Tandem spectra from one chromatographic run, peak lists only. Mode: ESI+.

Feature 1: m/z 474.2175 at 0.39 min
DOMINANT [over 70%] at m/z 132.1015.
MINOR [10 to 30%] at m/z 86.0968, 145.0474.
TRACE [up to 10%] at m/z 132.0754, 133.1059, 191.0343.

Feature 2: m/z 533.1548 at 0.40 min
DOMINANT [over 70%] at m/z 362.0965.
MAJOR [30 to 70%] at m/z 191.0385, 263.0594, 272.0654, 281.0698, 353.0897.
MINOR [10 to 30%] at m/z 182.0334, 200.0426, 279.0393, 321.0502, 344.0838.
TRACE [up to 10%] at m/z 261.0290, 332.0856, 363.0602, 363.0997.

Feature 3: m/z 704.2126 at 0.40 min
DOMINANT [over 70%] at m/z 365.1053.
MAJOR [30 to 70%] at m/z 362.0961.
MINOR [10 to 30%] at m/z 163.0603.
TRACE [up to 10%] at m/z 325.1115, 353.0911, 366.1093.

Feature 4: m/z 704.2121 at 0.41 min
DOMINANT [over 70%] at m/z 365.1052.
MAJOR [30 to 70%] at m/z 362.0964.
MINOR [10 to 30%] at m/z 163.0604.
TRACE [up to 10%] at m/z 145.0494, 325.1125, 353.0912, 366.1090.

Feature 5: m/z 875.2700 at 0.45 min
DOMINANT [over 70%] at m/z 362.0962.
MINOR [10 to 30%] at m/z 533.1552.
TRACE [up to 10%] at m/z 363.0999, 533.6569.

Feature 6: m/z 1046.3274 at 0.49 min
DOMINANT [over 70%] at m/z 362.0966.
MAJOR [30 to 70%] at m/z 533.1548.
MINOR [10 to 30%] at m/z 365.1039, 533.6568.
TRACE [up to 10%] at m/z 163.0601, 325.1135, 343.1244, 363.0993, 534.1556.

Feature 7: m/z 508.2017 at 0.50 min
DOMINANT [over 70%] at m/z 120.0807.
MAJOR [30 to 70%] at m/z 166.0855.
MINOR [10 to 30%] at m/z 131.0509.
TRACE [up to 10%] at m/z 103.0553, 121.0848, 145.0503, 149.0608, 167.0896, 365.1066.

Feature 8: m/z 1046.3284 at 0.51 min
DOMINANT [over 70%] at m/z 362.0964.
MAJOR [30 to 70%] at m/z 533.1546.
MINOR [10 to 30%] at m/z 365.1045, 533.6570.
TRACE [up to 10%] at m/z 163.0608, 363.1013, 534.1593.

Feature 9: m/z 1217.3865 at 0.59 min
DOMINANT [over 70%] at m/z 362.0959, 533.1577.
MAJOR [30 to 70%] at m/z 533.6558.
MINOR [10 to 30%] at m/z 325.1161, 363.0970, 365.1039, 534.1583, 704.2126.
TRACE [up to 10%] at m/z 343.1280, 704.7121, 876.2959.

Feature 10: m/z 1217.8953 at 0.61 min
DOMINANT [over 70%] at m/z 362.0959.
MAJOR [30 to 70%] at m/z 533.1561, 533.6553.
MINOR [10 to 30%] at m/z 325.1126, 343.1257, 363.0952, 365.1027, 534.1594, 704.2152.
TRACE [up to 10%] at m/z 163.0593, 204.0884, 704.7186, 876.2937.

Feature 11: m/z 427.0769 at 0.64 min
DOMINANT [over 70%] at m/z 261.0267, 279.0382.
MINOR [10 to 30%] at m/z 170.9972, 191.0333, 201.0061, 203.0268, 219.0195, 262.0274, 297.0470, 307.0324, 321.0490.
TRACE [up to 10%] at m/z 138.0590, 145.0576, 153.0052, 161.0101, 177.0181, 189.0025, 189.0267, 192.0679, 194.9973, 237.0279, 245.0577.

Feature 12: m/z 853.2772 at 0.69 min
DOMINANT [over 70%] at m/z 511.1629.
MINOR [10 to 30%] at m/z 204.0869, 366.1392, 512.1655.
TRACE [up to 10%] at m/z 168.0673, 186.0761, 365.1051, 367.1407, 400.0563, 435.1200.

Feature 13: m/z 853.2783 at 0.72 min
DOMINANT [over 70%] at m/z 511.1650.
MAJOR [30 to 70%] at m/z 204.0869.
MINOR [10 to 30%] at m/z 168.0665, 365.1059, 512.1602.
TRACE [up to 10%] at m/z 126.0534, 147.0694, 166.0841, 186.0795, 350.1474, 362.0912, 366.1096, 397.0355, 435.1311, 483.1015, 500.0479, 511.2461, 513.1793, 571.0494, 581.6854, 586.9874, 622.0690.

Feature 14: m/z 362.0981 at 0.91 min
DOMINANT [over 70%] at m/z 219.0172, 279.0403.
MAJOR [30 to 70%] at m/z 91.0417, 145.0527, 191.0395, 272.0728, 305.0838, 347.0912, 353.0973.
MINOR [10 to 30%] at m/z 85.0246, 97.0305, 130.0296, 146.0266, 152.0287, 152.0581, 152.9759, 155.0053, 163.0585, 170.0349, 182.0304, 213.0067, 321.0487.

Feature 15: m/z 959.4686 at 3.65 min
DOMINANT [over 70%] at m/z 286.1748.
MAJOR [30 to 70%] at m/z 211.1452.
MINOR [10 to 30%] at m/z 183.1480, 287.1790.
TRACE [up to 10%] at m/z 112.0963, 169.1324, 212.1438, 228.1709, 385.2484, 513.7668, 575.3114, 729.3488, 763.1220, 763.3235, 763.3713, 765.6954, 788.1724, 789.6653, 825.8673, 858.3907, 858.9158, 898.4779.

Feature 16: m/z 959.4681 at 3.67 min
DOMINANT [over 70%] at m/z 286.1759.
MINOR [10 to 30%] at m/z 183.1488, 211.1474, 287.1865.
TRACE [up to 10%] at m/z 147.0003, 171.1112, 192.1064, 223.1354, 385.2481, 519.8652, 644.0338, 654.6288, 792.3608, 794.0264, 801.3689, 818.8286, 825.6722, 856.4316, 858.4342, 858.9003, 872.4404, 903.8737.

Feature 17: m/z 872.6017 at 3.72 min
DOMINANT [over 70%] at m/z 286.1756.
MAJOR [30 to 70%] at m/z 157.1355, 183.1490, 211.1436.
MINOR [10 to 30%] at m/z 185.1298, 244.0921, 287.1765.
TRACE [up to 10%] at m/z 87.0971, 129.1032, 184.1532, 189.1250, 212.1459, 227.0662, 288.1790, 350.2226, 370.6879, 385.2402, 522.2881, 571.3049, 664.3392, 770.3771, 792.9744.

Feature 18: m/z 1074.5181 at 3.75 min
DOMINANT [over 70%] at m/z 286.1763.
MAJOR [30 to 70%] at m/z 211.1441.
MINOR [10 to 30%] at m/z 132.9862, 212.1531, 287.1786.
TRACE [up to 10%] at m/z 138.0548, 241.0745, 385.2491, 455.9551, 496.2637, 702.2863, 813.6890, 846.0714, 896.7341, 902.0763, 904.2510, 908.0777, 923.7554, 940.4377, 940.7855, 966.4185, 979.4533.

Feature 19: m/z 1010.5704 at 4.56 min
DOMINANT [over 70%] at m/z 169.1346, 325.1867.
MAJOR [30 to 70%] at m/z 183.1479, 197.1251, 205.1152, 280.1661, 298.1776, 365.2033, 396.2257, 408.2189, 413.7318, 426.2353, 448.2409, 509.3077, 572.3307, 622.3914, 679.4135, 729.4140, 862.4784, 933.5118.
MINOR [10 to 30%] at m/z 200.1016, 589.3015.

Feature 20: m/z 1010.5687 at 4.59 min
DOMINANT [over 70%] at m/z 169.1340, 197.1292, 280.1642, 325.1894, 396.2227, 509.3055, 622.3926.
MAJOR [30 to 70%] at m/z 143.1164, 183.1499, 205.1194, 211.1430, 268.1635, 282.1795, 298.1765, 365.2044, 413.7276, 426.2318, 572.3287, 666.3508, 729.4045, 862.4772, 933.5157.

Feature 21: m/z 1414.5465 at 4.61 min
DOMINANT [over 70%] at m/z 213.1597, 310.2132.
MAJOR [30 to 70%] at m/z 183.1492, 185.1662, 211.1446, 226.1176, 423.2924, 1414.5439.
MINOR [10 to 30%] at m/z 214.1608, 354.1767, 395.2998, 425.2533, 453.2427, 454.2456, 552.3149, 682.8752, 862.4830, 1309.2172, 1361.0215, 1361.2734, 1361.5049, 1362.0356.

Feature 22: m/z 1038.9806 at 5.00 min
DOMINANT [over 70%] at m/z 226.1180.
MAJOR [30 to 70%] at m/z 211.1453.
MINOR [10 to 30%] at m/z 115.0852, 169.0984, 169.1352, 183.1495, 217.1349, 268.1345, 268.1662, 309.1634, 323.1745, 354.1753, 367.2325, 410.2412, 436.2589, 473.2328, 507.2221, 511.2841, 566.3265, 598.3027, 624.3679, 716.3569.

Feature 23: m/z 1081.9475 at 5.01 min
DOMINANT [over 70%] at m/z 226.1199.
MAJOR [30 to 70%] at m/z 136.0748, 183.1483, 211.1466, 323.1763, 436.2539.
MINOR [10 to 30%] at m/z 110.0710, 120.0822, 169.1318, 197.1285, 217.1323, 245.1267, 260.1055, 325.1993, 340.1586, 354.1770, 367.2304, 474.2390, 511.2852, 716.3635, 862.4818, 1059.6080.

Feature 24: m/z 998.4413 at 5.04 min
DOMINANT [over 70%] at m/z 226.1183.
MAJOR [30 to 70%] at m/z 183.1486, 211.1452, 436.2528.
MINOR [10 to 30%] at m/z 198.1249, 217.1343, 226.1544, 233.1321, 245.1319, 257.1241, 282.1781, 323.1725, 327.1696, 340.1594, 354.1754, 367.2302, 453.2414, 487.2660, 598.2999, 624.3756, 677.3962, 716.3558.

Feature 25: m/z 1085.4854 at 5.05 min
DOMINANT [over 70%] at m/z 226.1185.
MAJOR [30 to 70%] at m/z 183.1502.
MINOR [10 to 30%] at m/z 120.0801, 136.0771, 198.1227, 211.1429, 245.1316, 257.1233, 261.1202, 268.1685, 309.1548, 323.1708, 324.2296, 339.2402, 340.1660, 354.1807, 410.2383, 436.2501, 452.2834, 453.2439, 473.2375, 1083.1608.

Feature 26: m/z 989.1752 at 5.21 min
DOMINANT [over 70%] at m/z 226.1179.
MAJOR [30 to 70%] at m/z 183.1496, 211.1425.
MINOR [10 to 30%] at m/z 110.0714, 115.0865, 198.1264, 217.1313, 231.1157, 318.1385, 325.1830, 339.2121, 354.1786, 436.2592, 453.2465, 483.2856, 507.2207, 511.2858, 533.3140, 624.3599, 640.3792, 891.0092, 946.5356.

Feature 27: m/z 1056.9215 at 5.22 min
DOMINANT [over 70%] at m/z 226.1198.
MAJOR [30 to 70%] at m/z 203.1223, 211.1451.
MINOR [10 to 30%] at m/z 101.0720, 120.0806, 129.1007, 155.1209, 169.1321, 183.1502, 197.1286, 298.1767, 309.1527, 339.1992, 367.2319, 438.3091, 440.2484, 453.2412, 480.3217, 488.2856, 511.2794, 663.4165, 862.4692.

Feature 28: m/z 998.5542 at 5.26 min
DOMINANT [over 70%] at m/z 226.1185.
MAJOR [30 to 70%] at m/z 183.1494, 211.1429, 268.1304, 323.1724, 354.1781.
MINOR [10 to 30%] at m/z 115.0878, 169.1346, 198.1236, 226.1548, 286.1390, 309.1537, 327.1666, 371.2271, 381.2129, 436.2584, 453.2432, 470.2368, 598.3051, 624.3698, 862.4826, 905.5018.

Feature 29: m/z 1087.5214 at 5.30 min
DOMINANT [over 70%] at m/z 226.1172, 268.1279.
MAJOR [30 to 70%] at m/z 183.1483, 211.1430, 323.1755, 327.1689, 436.2541, 470.2361.
MINOR [10 to 30%] at m/z 110.0723, 185.0898, 230.1174, 257.1226, 286.1405, 324.1779, 354.1758, 371.2289, 381.2164, 399.2201, 453.2450, 511.2833, 598.3026, 624.3782.

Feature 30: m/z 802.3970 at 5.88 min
DOMINANT [over 70%] at m/z 337.2749.
MINOR [10 to 30%] at m/z 220.0396, 338.2780.
TRACE [up to 10%] at m/z 111.1193, 151.0249, 159.1124, 185.0134, 185.0539, 250.0450, 252.9489, 296.9090, 329.0648, 410.4753, 482.1345, 556.3018, 557.2932, 557.3256, 568.1233, 586.3129, 600.9563, 602.0714, 648.0175.

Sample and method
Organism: Homo sapiens
Instrument: maXis
Sample: method: positive ESI, C18 RP-UPLC, maXis Impact, 5 uL injection; extract: methanol-water (4:1); material: breast milk; clinical group: healthy
Keywords: breast milk, GNPS, SEED CMI
